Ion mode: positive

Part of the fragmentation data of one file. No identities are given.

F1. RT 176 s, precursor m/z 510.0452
109.1088[460]; 163.0412[577]; 163.0835[589]; 187.9489[399]
189.9624[442]; 191.9770[521]; 195.0547[521]; 209.9646[417]
211.0715[405]; 215.9490[847]; 217.9675[497]; 237.0196[417]
241.0620[386]; 303.0558[620]; 322.0067[380]; 328.1406[485]
357.0179[1000]; 369.0237[368]; 477.2010[485]

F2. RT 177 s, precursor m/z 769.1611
96.9616[165]; 100.0766[67]; 112.9567[87]; 113.9644[135]
118.0871[165]; 121.0296[120]; 130.9673[205]; 145.0292[81]
153.0557[127]; 158.9623[142]; 163.0398[735]; 164.0436[66]
179.0341[78]; 181.0502[78]; 194.1179[84]; 207.1025[85]
209.1547[92]; 224.1286[195]; 279.0933[306]; 295.0822[1000]
296.0854[155]; 303.0509[136]; 313.1419[64]; 325.0937[75]
331.1554[153]; 337.0896[211]; 343.1538[85]; 354.2856[69]
412.2173[122]; 540.2446[279]; 541.2473[84]; 558.2538[122]
563.2095[126]; 609.1431[137]; 625.1381[165]; 769.1613[240]

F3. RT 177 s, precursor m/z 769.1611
83.0508[55]; 85.0302[36]; 97.0289[34]; 99.0455[35]
109.0289[49]; 111.0449[29]; 127.0400[34]; 133.0284[138]
137.0231[78]; 163.0390[186]; 217.0506[103]; 227.0383[73]
245.0462[191]; 273.0400[1000]; 274.0432[213]; 275.0435[61]
277.0758[81]; 287.0540[107]; 301.0353[739]; 302.0392[128]
303.0509[427]; 304.0528[45]; 305.0658[37]; 349.0763[30]
377.0654[38]; 405.0567[59]; 407.0784[210]; 408.0829[29]
433.0573[103]; 434.0623[53]; 435.0718[314]; 436.0710[54]
437.0839[41]; 461.0516[49]; 463.0633[116]; 625.1172[51]

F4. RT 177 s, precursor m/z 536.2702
85.0294[38]; 95.0515[32]; 108.0818[49]; 109.0657[29]
110.0973[44]; 116.0504[30]; 120.0447[38]; 120.0822[31]
122.0607[55]; 123.0824[29]; 136.0758[115]; 138.0914[82]
144.0450[167]; 148.0404[1000]; 148.0752[44]; 149.0437[103]
149.0972[35]; 154.0889[30]; 162.0556[65]; 166.0880[111]
172.0398[597]; 173.0442[71]; 188.0363[39]; 190.0500[183]
204.0658[926]; 205.0686[96]; 207.1394[49]; 255.1135[155]
273.1229[107]; 283.1060[182]; 284.1122[40]; 301.1179[603]
302.1256[124]; 325.1199[36]; 343.1290[162]; 357.1455[65]

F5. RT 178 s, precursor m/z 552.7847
89.9406[40]; 96.9617[146]; 100.0767[45]; 112.9569[83]
113.9644[108]; 117.9358[49]; 118.0871[105]; 128.9512[39]
130.9671[174]; 137.9885[32]; 141.9599[39]; 145.0290[27]
145.1345[34]; 158.9618[113]; 163.0399[221]; 171.1495[36]
179.0340[53]; 194.1188[54]; 222.1132[30]; 224.1288[110]
279.0941[164]; 280.0973[30]; 295.0462[40]; 319.1298[31]
325.0915[77]; 331.1642[75]; 354.2859[54]; 368.8596[1000]
368.9518[39]; 369.1939[659]; 369.8624[56]; 496.2429[157]
496.7444[95]; 497.2471[34]; 519.1963[29]; 552.7849[95]

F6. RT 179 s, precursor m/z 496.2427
496.2427[1000]

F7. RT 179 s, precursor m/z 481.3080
481.3080[1000]

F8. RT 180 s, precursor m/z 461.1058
96.9615[44]; 112.9565[24]; 113.9647[28]; 117.0344[25]
117.9356[16]; 118.0872[35]; 128.9519[15]; 130.9674[57]
135.0448[71]; 141.9592[19]; 145.0293[105]; 145.1347[58]
158.9630[43]; 163.0402[1000]; 163.1008[51]; 164.0431[108]
170.1189[17]; 179.0345[18]; 181.0505[65]; 194.1188[21]
224.1287[39]; 279.0943[57]; 307.0813[101]; 308.0860[19]
324.0840[43]; 325.0929[435]; 326.0960[78]; 327.0964[17]
331.0120[30]; 333.0111[17]; 368.8592[25]; 438.1148[16]
439.1244[87]; 440.1283[21]; 458.0970[19]; 461.1062[74]

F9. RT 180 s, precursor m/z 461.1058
85.0275[47]; 98.0422[46]; 102.0535[80]; 119.0553[67]
121.0703[45]; 122.0704[45]; 129.0662[43]; 135.0451[48]
137.0641[58]; 141.0680[65]; 145.0265[103]; 149.0613[55]
151.0795[51]; 160.0430[73]; 161.0571[55]; 173.0599[44]
187.9546[121]; 197.0587[48]; 215.0658[73]; 216.9595[186]
218.9783[90]; 232.9521[48]; 237.0298[46]; 243.0632[64]
287.0597[70]; 294.1030[66]; 303.0434[55]; 417.9194[44]
443.7859[52]; 461.1069[1000]

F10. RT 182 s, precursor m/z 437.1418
74.0089[27]; 85.0267[26]; 86.0314[15]; 86.0955[16]
97.0274[17]; 135.0430[17]; 140.0855[19]; 145.0275[32]
147.0467[64]; 147.0818[16]; 149.0163[19]; 149.0960[49]
156.9950[17]; 167.0327[19]; 172.0568[16]; 185.0745[16]
188.9592[23]; 198.0710[32]; 203.9883[20]; 204.0989[16]
205.0540[29]; 242.0863[18]; 247.0121[19]; 249.0753[19]
265.0320[16]; 275.9708[26]; 276.8181[16]; 281.1065[22]
312.0894[21]; 347.0677[16]; 357.0165[65]; 383.1931[23]
437.1422[1000]

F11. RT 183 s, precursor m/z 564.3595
72.9379[83]; 89.9401[199]; 96.9614[797]; 97.9679[135]
98.9619[89]; 100.0761[159]; 102.0136[89]; 112.9566[414]
113.9639[477]; 114.9696[84]; 115.9645[162]; 117.9355[248]
118.0869[281]; 128.9518[272]; 130.9671[1000]; 137.9882[179]
139.9888[110]; 141.9594[180]; 142.1232[72]; 145.1342[108]
145.9298[86]; 158.9623[677]; 170.1181[98]; 171.1494[124]
171.9936[79]; 182.9624[67]; 186.9568[101]; 194.1177[190]
222.1129[66]; 224.1285[268]; 279.0935[423]; 280.0973[85]
354.2850[163]; 564.3595[134]

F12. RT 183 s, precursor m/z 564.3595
89.0604[1000]; 136.0844[527]; 349.2094[340]
